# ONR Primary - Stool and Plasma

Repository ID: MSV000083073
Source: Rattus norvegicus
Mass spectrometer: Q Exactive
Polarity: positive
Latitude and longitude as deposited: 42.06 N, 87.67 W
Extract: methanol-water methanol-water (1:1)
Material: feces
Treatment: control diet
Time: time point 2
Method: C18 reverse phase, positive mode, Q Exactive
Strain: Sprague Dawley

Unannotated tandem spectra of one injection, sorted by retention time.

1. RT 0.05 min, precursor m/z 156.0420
51.976,2  55.954,1  64.930,2  72.938,27  73.938,3  74.097,12  74.938,2  79.985,2  90.948,8  113.964,38  114.966,3  115.964,4  130.063,8  131.974,21  132.975,3  156.042,100

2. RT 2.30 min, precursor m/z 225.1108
71.046,5  84.045,5  86.097,6  91.055,8  95.050,6  99.137,5  105.877,5  111.044,10  125.070,6  161.097,14  185.239,6  189.090,6  207.102,16  225.110,100

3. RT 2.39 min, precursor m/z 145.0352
84.960,8  97.008,11  117.070,3  122.020,100  145.035,6

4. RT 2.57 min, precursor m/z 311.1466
52.914,2  70.066,5  72.082,2  81.071,2  84.081,7  116.071,4  120.843,3  134.096,3  159.118,3  191.234,2  194.226,2  197.128,3  271.110,3  289.958,3  293.136,6  311.147,100

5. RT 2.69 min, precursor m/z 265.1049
69.070,4  112.051,10  120.080,6  140.180,5  149.108,5  150.067,7  198.159,5  229.122,12  247.132,10  265.105,100

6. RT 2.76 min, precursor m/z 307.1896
50.068,31  52.985,31  54.929,30  84.081,52  86.097,65  94.034,34  183.113,100  187.112,47  289.146,47

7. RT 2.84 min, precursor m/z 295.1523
52.058,4  70.030,5  85.066,6  95.085,6  171.117,6  231.139,8  249.165,5  259.135,6  277.143,11  295.152,100

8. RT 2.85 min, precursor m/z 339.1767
84.081,6  86.097,11  129.103,7  130.065,6  146.093,15  181.097,17  194.118,8  339.177,100

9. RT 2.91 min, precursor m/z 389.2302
58.035,4  70.066,8  71.893,4  84.081,12  86.097,9  88.122,5  110.071,10  116.017,5  120.081,8  129.103,7  290.230,6  389.233,100

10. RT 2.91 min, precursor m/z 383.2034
50.019,3  57.037,3  70.066,5  86.097,6  105.070,4  107.087,3  110.072,11  129.103,5  132.029,4  144.088,3  193.873,4  225.036,4  251.151,5  269.160,4  287.293,4  364.160,5  365.198,6  383.205,100

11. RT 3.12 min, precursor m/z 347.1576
93.071,1  95.086,2  107.086,1  145.101,1  148.073,8  204.063,38  205.066,2  311.200,2  329.142,1  329.213,1  347.158,100

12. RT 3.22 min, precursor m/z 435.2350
62.977,12  72.081,18  84.081,19  86.097,39  88.040,11  95.086,15  107.086,19  109.101,12  146.936,12  381.279,23  395.194,14  435.237,100

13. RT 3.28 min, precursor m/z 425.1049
69.034,3  70.066,5  116.071,5  162.112,3  200.058,6  236.059,16  238.073,3  254.070,100  272.080,14  276.115,3  277.088,3  343.133,26  361.143,85  362.146,7  379.154,37  380.158,5  384.161,7  407.204,5

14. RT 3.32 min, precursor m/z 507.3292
70.066,6  79.006,4  84.081,8  86.097,10  120.081,5  181.001,4  190.119,5  281.013,6  355.285,4  507.330,100

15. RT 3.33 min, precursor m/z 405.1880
69.071,6  72.081,5  84.082,6  95.086,7  123.080,6  170.920,6  208.830,6  335.337,6  369.244,12  387.180,9  405.185,100

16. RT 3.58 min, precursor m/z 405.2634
60.019,27  65.911,27  67.994,30  70.066,39  81.070,43  105.070,32  107.086,33  119.086,43  121.101,36  131.086,46  157.101,42  173.132,39  305.220,36  341.257,34  351.231,70  369.244,100  387.253,91  405.269,59

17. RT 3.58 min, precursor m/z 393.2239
57.034,5  70.066,7  81.071,7  95.086,12  97.065,6  112.076,10  145.102,7  157.102,8  165.091,10  187.114,6  195.121,6  375.215,15  393.229,100

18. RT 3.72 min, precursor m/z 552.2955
53.015,5  70.066,9  71.050,6  86.097,8  130.833,6  140.068,7  176.059,7  180.102,13  180.938,7  253.846,7  535.308,7  552.295,100

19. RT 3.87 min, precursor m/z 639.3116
95.115,5  100.899,6  140.068,7  141.072,6  189.917,5  212.066,50  224.066,87  225.070,7  345.155,100  346.160,15  389.145,60  410.880,5  462.010,6  470.241,12  514.231,41  515.229,7  601.030,6  623.784,6  639.313,10

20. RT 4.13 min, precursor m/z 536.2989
56.077,5  140.068,11  159.116,8  345.316,8  536.300,100

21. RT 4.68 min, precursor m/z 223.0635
56.966,9  67.055,7  73.047,4  81.071,8  91.058,14  93.070,5  95.086,8  107.086,8  109.101,6  121.065,4  121.102,8  149.133,4  162.092,7  163.110,4  181.101,7  207.031,8  209.012,9  215.119,5  223.064,100

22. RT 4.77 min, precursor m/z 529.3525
51.975,3  86.097,4  104.057,4  196.054,4  208.162,4  213.078,4  235.207,4  345.240,9  361.236,11  429.294,5  512.297,5  529.353,100

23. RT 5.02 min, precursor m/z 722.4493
65.958,4  101.942,4  108.081,4  120.881,4  166.087,5  168.102,13  180.102,100  181.106,6  208.188,4  219.060,4  287.173,6  293.187,5  305.186,28  430.270,38  458.445,5

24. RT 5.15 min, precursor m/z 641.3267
202.084,3  212.066,39  224.066,100  225.069,4  315.168,20  337.150,60  338.152,3  349.150,11  355.163,3

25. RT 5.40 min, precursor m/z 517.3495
67.918,5  79.022,4  119.086,5  131.086,6  159.092,7  188.071,11  285.185,15  349.278,5  463.390,5  499.339,9  517.348,100

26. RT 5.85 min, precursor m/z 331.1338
81.070,8  187.112,7  201.021,5  201.167,5  203.107,11  219.102,6  262.842,5  267.175,7  285.186,10  297.137,5  325.773,5  331.134,100

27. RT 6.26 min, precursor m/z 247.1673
124.087,100  148.087,6  201.163,16  206.895,5  247.167,12

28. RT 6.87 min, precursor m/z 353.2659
51.623,3  52.453,4  116.679,4  145.015,5  227.686,5  230.141,12  353.267,100

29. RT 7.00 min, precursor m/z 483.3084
60.916,3  116.883,3  123.042,7  155.011,7  218.211,3  383.256,41  384.259,6  483.305,100

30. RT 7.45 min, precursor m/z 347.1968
51.124,5  64.705,6  73.858,6  80.956,5  91.444,5  93.773,6  108.835,6  207.986,11  244.584,7  273.682,6  347.196,100

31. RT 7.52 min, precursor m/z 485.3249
170.158,4  307.105,4  485.320,100

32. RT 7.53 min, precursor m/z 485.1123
59.064,2  122.150,2  485.113,100

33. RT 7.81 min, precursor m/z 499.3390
80.948,84  84.946,5  153.102,5  499.335,100

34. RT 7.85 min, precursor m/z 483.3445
192.980,7  383.293,65  465.336,5  483.338,100

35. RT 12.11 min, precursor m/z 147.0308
64.928,15  65.941,10  88.953,6  97.008,7  105.954,7  122.019,14  123.023,5  123.965,85  124.015,100  124.978,8  130.029,5  138.957,4  142.026,19  142.988,7  147.031,8

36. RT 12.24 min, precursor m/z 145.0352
84.960,11  97.008,8  102.971,3  121.966,10  122.019,100  145.035,4

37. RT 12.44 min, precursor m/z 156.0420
72.938,67  73.938,5  74.097,16  74.938,3  90.948,32  91.949,3  108.959,8  113.964,100  114.966,9  115.964,9  130.063,10  131.974,64  132.976,8  133.975,5  156.042,84
